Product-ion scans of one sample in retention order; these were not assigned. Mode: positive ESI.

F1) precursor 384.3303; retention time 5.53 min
80.942|4 97.097|5 123.112|4 177.095|4 209.079|5 212.216|6 242.073|4 269.936|6 272.741|6 301.126|4 321.314|9 337.207|4 338.344|17 339.330|4 345.348|4 366.334|4 382.338|7 384.331|100

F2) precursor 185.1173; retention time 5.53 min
106.940|5 116.968|6 122.915|7 125.935|6 132.961|8 143.956|18 145.130|8 155.971|6 161.965|5 173.971|7 179.978|13 185.114|100

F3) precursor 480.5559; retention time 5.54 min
171.090|3 213.149|3 213.229|2 217.192|3 223.013|3 224.100|3 255.114|2 256.313|4 324.198|7 390.120|3 391.325|4 407.127|4 419.852|3 437.048|3 441.312|3 443.021|3 478.451|2 480.552|100

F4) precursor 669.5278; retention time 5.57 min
149.034|5 230.036|5 303.038|6 337.108|6 339.229|22 340.231|8 385.242|5 400.191|5 507.414|17 573.365|5 601.480|7 643.570|6 643.617|13 644.591|8 664.314|5 667.418|9 667.555|11 669.525|100

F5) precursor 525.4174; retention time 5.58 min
89.051|33 198.183|36 293.147|37 297.823|28 308.873|28 383.175|36 463.860|33 464.121|31 507.410|76 508.413|61 509.429|37 522.248|36 522.477|35 522.602|100 523.250|40 523.472|47 523.594|45 523.658|33

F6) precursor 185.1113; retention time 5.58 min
115.960|7 130.937|9 133.969|7 135.964|5 143.956|20 146.962|6 153.944|9 156.073|7 157.966|5 161.966|12 165.984|6 179.984|6 185.112|100

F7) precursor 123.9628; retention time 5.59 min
116.969|16 123.961|100

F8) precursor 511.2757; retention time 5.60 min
224.949|4 242.962|4 256.976|4 274.992|5 325.044|4 327.056|7 339.056|4 340.049|4 345.064|4 359.081|6 427.148|4 493.261|23 494.261|4 508.581|100 508.697|5 509.270|4 509.331|4 509.586|56

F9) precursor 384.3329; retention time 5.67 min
111.076|2 169.092|3 185.045|3 230.898|3 321.317|3 338.344|12 349.312|2 354.776|2 382.278|2 382.333|5 382.402|5 384.331|100

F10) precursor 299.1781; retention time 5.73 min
151.000|10 175.958|7 182.160|7 203.182|7 255.155|10 293.886|8 297.283|7 299.181|100

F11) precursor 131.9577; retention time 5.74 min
108.009|14 121.962|100 122.965|5 128.963|6 131.960|18

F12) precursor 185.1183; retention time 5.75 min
85.096|28 104.947|24 115.964|23 116.948|37 125.093|32 126.967|33 127.093|24 133.974|23 143.897|23 143.953|41 145.953|31 155.954|37 156.972|35 161.967|100 163.110|29 163.963|23 178.990|26 179.971|33

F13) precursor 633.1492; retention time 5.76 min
223.063|3 224.061|3 225.049|3 268.996|2 285.019|2 287.012|1 301.052|1 355.069|3 356.069|4 357.073|3 371.098|5 372.092|2 373.098|6 374.099|4 375.099|1 431.090|2 447.118|3 633.152|100

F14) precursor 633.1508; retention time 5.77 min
223.066|6 225.067|2 299.057|2 301.050|3 355.087|3 356.087|2 357.067|6 358.067|2 359.069|2 371.099|3 372.103|6 373.099|7 374.072|2 374.103|3 446.133|3 447.114|3 631.591|2 633.150|100

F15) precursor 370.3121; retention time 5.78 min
85.071|6 118.030|8 121.097|6 158.087|9 162.903|5 165.051|8 235.039|5 280.161|5 285.008|23 289.063|6 330.321|8 331.307|8 355.064|6 356.068|11 364.223|10 368.336|12 368.430|34 370.314|100

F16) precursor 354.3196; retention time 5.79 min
95.017|8 107.048|16 111.078|9 113.066|9 129.075|11 131.086|13 147.077|10 149.096|8 163.110|12 167.173|10 183.053|9 187.147|12 199.078|9 313.292|41 314.279|13 331.303|100 332.309|39 354.318|34

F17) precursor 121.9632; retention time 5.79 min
121.081|5 121.961|100 122.069|11 122.093|5

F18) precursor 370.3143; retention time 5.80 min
124.048|5 131.003|9 183.062|4 244.952|4 251.056|7 273.956|4 293.176|5 314.894|5 316.982|6 333.991|5 339.131|7 349.308|5 353.165|7 353.303|6 368.303|6 368.423|45 370.315|100

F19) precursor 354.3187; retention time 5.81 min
77.001|18 95.010|12 99.060|9 107.048|12 111.064|11 113.075|10 117.073|11 131.089|22 143.086|9 219.177|11 275.061|10 277.062|9 296.281|13 313.289|64 331.300|100 332.313|9 349.308|19 354.319|97

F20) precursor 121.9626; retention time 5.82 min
117.339|4 121.962|100

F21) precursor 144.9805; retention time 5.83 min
103.955|1 121.963|100 122.963|1 123.962|5 131.959|11 144.980|25

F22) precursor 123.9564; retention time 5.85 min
83.057|20 96.049|8 105.952|11 116.958|13 121.962|23 123.959|100

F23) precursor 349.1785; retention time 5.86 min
95.082|44 151.103|46 175.038|63 188.067|52 195.098|42 200.882|35 214.009|33 225.041|56 256.015|42 258.086|44 291.022|50 304.191|38 308.212|38 321.196|35 337.040|48 347.162|100 347.279|50 347.328|52

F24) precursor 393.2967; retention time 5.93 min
113.127|6 149.020|45 167.032|10 173.069|6 209.073|4 289.282|3 300.099|4 318.189|4 321.137|6 334.972|5 337.108|3 368.050|5 373.201|3 391.235|4 393.301|100

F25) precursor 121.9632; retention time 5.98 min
121.056|3 121.962|100 122.070|10 122.091|3

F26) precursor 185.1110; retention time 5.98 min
92.941|5 115.958|5 116.940|5 117.972|10 127.075|5 130.952|8 132.965|5 134.959|6 143.080|10 143.952|14 144.959|7 145.054|9 148.965|5 161.968|6 162.971|15 171.979|5 179.980|10 185.115|100

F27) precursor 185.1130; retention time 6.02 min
86.052|7 115.963|11 116.949|5 117.975|5 118.939|4 125.952|5 144.967|6 150.954|9 161.976|8 162.991|11 179.977|5 185.113|100

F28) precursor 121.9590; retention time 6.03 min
121.029|4 121.866|4 121.961|100

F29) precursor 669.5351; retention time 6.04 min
229.001|73 295.154|43 323.151|30 339.227|76 340.227|100 410.016|29 415.213|43 507.419|92 507.456|49 508.419|60 601.482|53 603.461|35 644.596|35 652.509|29 654.495|32 655.494|39 667.506|30 667.582|38

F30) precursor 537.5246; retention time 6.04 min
215.083|1 254.243|2 280.793|2 281.295|27 282.279|100 283.285|19 293.213|2 299.307|54 300.309|12 301.317|2 327.335|1 381.803|2 455.226|1 471.796|1 489.807|2 534.598|3 535.509|1 535.607|2

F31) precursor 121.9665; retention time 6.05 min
121.964|100 122.060|5

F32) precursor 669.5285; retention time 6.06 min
210.991|4 220.006|4 337.107|4 339.229|22 373.076|4 415.226|4 416.232|5 429.094|5 507.411|10 507.466|4 508.421|8 509.393|4 601.479|5 666.567|4 667.409|5 667.509|6 667.588|5 669.525|100

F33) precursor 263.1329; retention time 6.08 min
134.961|9 148.956|8 193.960|7 233.887|7 234.992|9 243.879|7 245.880|9 256.891|9 261.127|100 263.133|31

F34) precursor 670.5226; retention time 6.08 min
223.056|17 225.040|12 299.058|14 339.222|36 355.067|31 356.065|11 361.037|13 415.232|13 429.092|22 430.082|13 431.088|15 507.411|20 601.492|13 667.503|25 667.561|23 668.516|13 668.566|11 670.522|100

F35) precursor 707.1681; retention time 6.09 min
223.061|5 225.038|3 225.061|2 226.049|3 297.087|2 299.062|4 355.070|5 356.076|3 360.032|3 371.099|6 372.110|4 373.099|10 374.099|3 445.120|3 446.119|3 447.126|6 448.113|3 707.170|100

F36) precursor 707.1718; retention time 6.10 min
224.067|5 225.058|5 297.078|4 299.083|4 303.143|4 355.069|9 357.103|6 371.105|13 372.102|4 373.101|12 429.088|7 430.091|9 446.127|4 448.128|7 564.516|4 704.201|4 705.540|4 707.169|100

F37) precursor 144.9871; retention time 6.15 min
103.952|2 121.963|100 122.966|2 123.963|2 131.958|13

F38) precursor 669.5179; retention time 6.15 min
137.003|4 177.010|5 192.910|5 211.089|4 220.119|4 283.085|8 283.265|5 293.254|5 339.229|18 340.229|11 352.180|5 415.227|5 416.235|7 475.009|4 507.415|14 667.497|5 667.564|7 669.526|100

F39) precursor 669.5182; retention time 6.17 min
274.806|5 279.116|5 284.813|5 311.298|8 327.036|7 339.228|8 340.242|7 415.231|6 486.132|5 498.395|6 507.415|24 508.426|14 644.617|7 646.555|5 667.413|6 667.528|9 667.574|7 669.526|100

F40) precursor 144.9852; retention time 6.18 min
121.963|100 122.968|2 123.960|3 131.958|17

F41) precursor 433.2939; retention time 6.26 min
164.976|29 178.997|29 194.991|56 197.009|46 210.990|77 213.001|73 215.025|29 228.997|99 232.993|41 249.077|36 267.084|73 269.091|36 280.087|29 281.108|100 283.101|26 392.292|33 431.232|29 431.441|30

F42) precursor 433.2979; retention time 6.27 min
83.083|3 164.984|7 178.998|8 180.979|10 194.995|8 197.010|13 198.988|3 210.990|5 213.006|9 214.007|4 228.999|9 247.010|8 267.091|8 281.107|17 283.083|6 353.186|3 431.172|4 433.298|100

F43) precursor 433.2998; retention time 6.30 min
178.996|9 180.979|9 195.999|7 197.009|17 198.988|7 210.991|10 213.005|29 214.985|12 229.000|12 247.010|13 267.086|10 281.072|9 281.111|7 283.088|7 349.206|9 351.199|10 431.442|10 433.299|100

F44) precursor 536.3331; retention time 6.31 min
191.179|24 197.092|22 253.037|33 281.297|39 282.282|92 299.310|64 309.102|25 365.156|33 408.798|22 421.233|86 471.804|55 477.294|47 479.303|28 487.814|27 489.802|100 496.294|25 533.460|29 534.600|25

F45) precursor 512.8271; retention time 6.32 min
89.052|8 193.128|8 240.951|13 243.027|9 245.084|12 263.193|9 275.157|8 279.154|8 411.143|12 430.304|11 449.242|9 469.006|9 486.804|10 489.811|30 502.361|12 509.586|100 510.503|11 510.588|38

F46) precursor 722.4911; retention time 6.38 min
247.246|6 352.208|5 383.139|9 385.247|7 439.205|19 495.264|25 507.189|6 532.435|6 551.322|47 552.336|6 607.335|5 607.393|44 608.388|24 663.454|100 664.453|26 665.463|11 685.431|35 686.414|7

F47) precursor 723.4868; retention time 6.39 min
125.091|3 155.036|3 240.998|3 439.200|6 495.267|15 496.265|5 551.327|24 552.337|11 553.348|3 607.307|4 607.390|38 608.391|18 663.456|100 664.457|55 664.569|3 665.466|12 685.439|53 686.449|11

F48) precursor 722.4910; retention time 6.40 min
307.110|2 327.075|2 383.139|5 439.204|12 440.200|2 495.260|18 496.268|7 551.327|24 552.335|10 607.388|38 608.396|13 609.385|3 663.455|100 664.455|40 665.395|2 665.459|11 685.431|21 686.437|5

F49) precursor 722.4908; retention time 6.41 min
251.045|1 363.164|1 383.145|3 439.203|6 440.206|2 495.266|14 496.272|4 551.329|22 552.336|9 607.392|36 608.395|16 609.397|2 663.452|100 664.456|44 665.460|11 666.476|1 685.433|23 686.440|6

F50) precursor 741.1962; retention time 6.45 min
147.064|12 225.041|14 239.090|19 281.050|12 299.063|100 300.067|16 301.061|12 345.980|11 355.069|23 359.028|23 360.035|12 415.037|22 429.090|24 430.091|17 503.109|37 504.125|14 685.424|15 686.444|13

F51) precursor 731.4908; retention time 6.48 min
162.064|7 195.101|7 217.117|8 265.108|6 291.187|7 603.507|7 630.394|7 647.076|7 663.444|11 675.004|9 686.435|68 687.440|100 687.572|8 688.420|14 692.797|8 692.925|17 729.691|7 731.484|15

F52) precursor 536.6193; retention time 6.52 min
85.097|20 198.009|22 214.991|20 282.277|100 283.295|29 285.015|19 299.301|34 367.209|18 381.804|28 399.818|29 409.784|22 426.792|33 471.792|36 489.806|68 490.814|48 493.812|19 507.816|21 534.600|27

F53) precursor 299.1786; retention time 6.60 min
97.096|9 115.959|6 188.974|5 193.105|8 205.157|5 215.054|7 228.005|6 239.145|13 240.897|6 246.155|7 251.050|9 254.206|8 265.255|5 273.230|10 279.232|10 282.215|6 283.166|6 299.181|100

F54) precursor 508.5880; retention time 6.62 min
114.063|2 124.051|2 158.168|4 165.924|2 265.150|4 268.295|3 284.331|3 339.146|3 421.255|2 446.368|2 447.353|2 470.323|2 489.802|2 503.809|3 506.487|2 506.555|5 507.024|2 508.582|100

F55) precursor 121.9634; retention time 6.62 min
116.970|5 121.962|100

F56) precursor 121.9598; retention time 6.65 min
121.030|5 121.962|100 122.060|5 122.097|12

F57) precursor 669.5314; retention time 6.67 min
97.063|37 164.982|33 209.145|35 339.231|100 340.226|37 507.419|91 508.422|50 582.280|30 584.421|42 621.999|28 651.541|28 653.494|29 666.616|32 667.364|68 667.503|59 667.555|50 667.609|66 667.880|31

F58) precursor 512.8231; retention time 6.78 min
123.042|10 186.012|8 211.063|7 249.109|7 268.112|9 314.817|7 371.358|8 375.230|7 408.789|16 410.500|7 417.004|8 471.797|7 489.798|25 490.799|8 492.993|9 509.585|100 510.592|34 511.319|7

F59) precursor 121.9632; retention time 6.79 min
116.973|5 119.006|7 121.962|100

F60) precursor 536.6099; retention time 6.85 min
200.113|5 282.281|10 283.276|7 294.795|7 299.309|8 314.824|6 318.793|7 336.796|8 363.795|6 381.805|12 408.781|6 426.798|8 471.792|10 487.818|9 489.804|24 491.832|6 534.597|10 536.615|100

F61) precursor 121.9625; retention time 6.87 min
98.929|5 121.964|100

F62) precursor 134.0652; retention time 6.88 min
74.933|6 94.058|5 105.978|5 116.968|4 123.965|17 134.067|100

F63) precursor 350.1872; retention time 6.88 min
101.055|13 109.060|9 113.053|14 155.934|9 171.011|10 188.072|9 190.051|10 209.078|8 249.017|8 269.012|18 303.102|11 306.948|12 317.188|10 323.040|12 333.175|9 334.274|8 350.188|100

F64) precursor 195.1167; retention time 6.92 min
89.055|100 109.073|8 133.083|55 134.051|5 134.086|6 135.036|10 146.974|6 151.086|13 152.111|5 153.063|7 153.092|8 154.930|6 166.984|6 170.942|8 171.944|11 177.109|8 191.946|5

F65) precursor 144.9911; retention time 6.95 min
121.963|100 122.964|4 123.961|2 126.046|1 131.959|18

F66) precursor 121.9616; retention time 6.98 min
121.962|100 122.020|4 122.068|11 122.088|6

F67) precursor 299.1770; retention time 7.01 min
88.071|5 89.057|22 137.060|7 151.094|7 155.104|9 167.063|7 182.049|6 211.103|10 214.040|7 219.992|7 222.114|7 238.114|7 255.178|6 258.974|9 280.212|7 283.173|12 297.127|10 299.181|100

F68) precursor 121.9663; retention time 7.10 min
113.022|13 121.965|100

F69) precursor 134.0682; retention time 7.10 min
90.894|5 92.897|3 112.012|6 116.045|8 121.015|5 121.968|10 123.960|51 125.861|4 134.069|100

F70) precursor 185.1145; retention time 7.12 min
74.933|18 114.954|15 115.960|27 116.969|19 117.959|15 117.975|17 126.963|7 127.972|7 132.964|21 133.971|8 139.984|8 143.956|34 161.032|8 161.969|26 162.989|10 166.978|8 179.978|17 185.115|100

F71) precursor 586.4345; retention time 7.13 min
123.074|15 162.060|21 309.188|21 387.043|16 388.060|20 415.185|16 456.041|16 461.022|17 474.315|17 475.326|21 505.931|16 528.809|16 530.380|100 545.097|19 558.012|53 561.384|17 578.459|25 583.279|17

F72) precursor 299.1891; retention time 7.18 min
111.123|5 115.961|6 141.034|5 142.083|5 171.976|5 187.063|5 230.110|9 236.866|5 247.022|6 253.178|6 253.989|5 256.261|6 258.029|5 258.912|10 260.063|9 273.094|6 283.173|28 299.185|100

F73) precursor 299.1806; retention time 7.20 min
89.059|8 136.030|6 143.065|8 161.096|11 179.171|6 197.963|8 202.982|10 239.152|7 240.134|8 246.034|6 247.914|6 253.179|20 258.112|8 259.115|6 281.235|7 283.175|6 295.052|6 299.184|100

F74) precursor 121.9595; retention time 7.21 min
75.937|8 92.898|6 121.962|100

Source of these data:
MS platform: maXis
Run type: blank
Title: DrugMetabolism
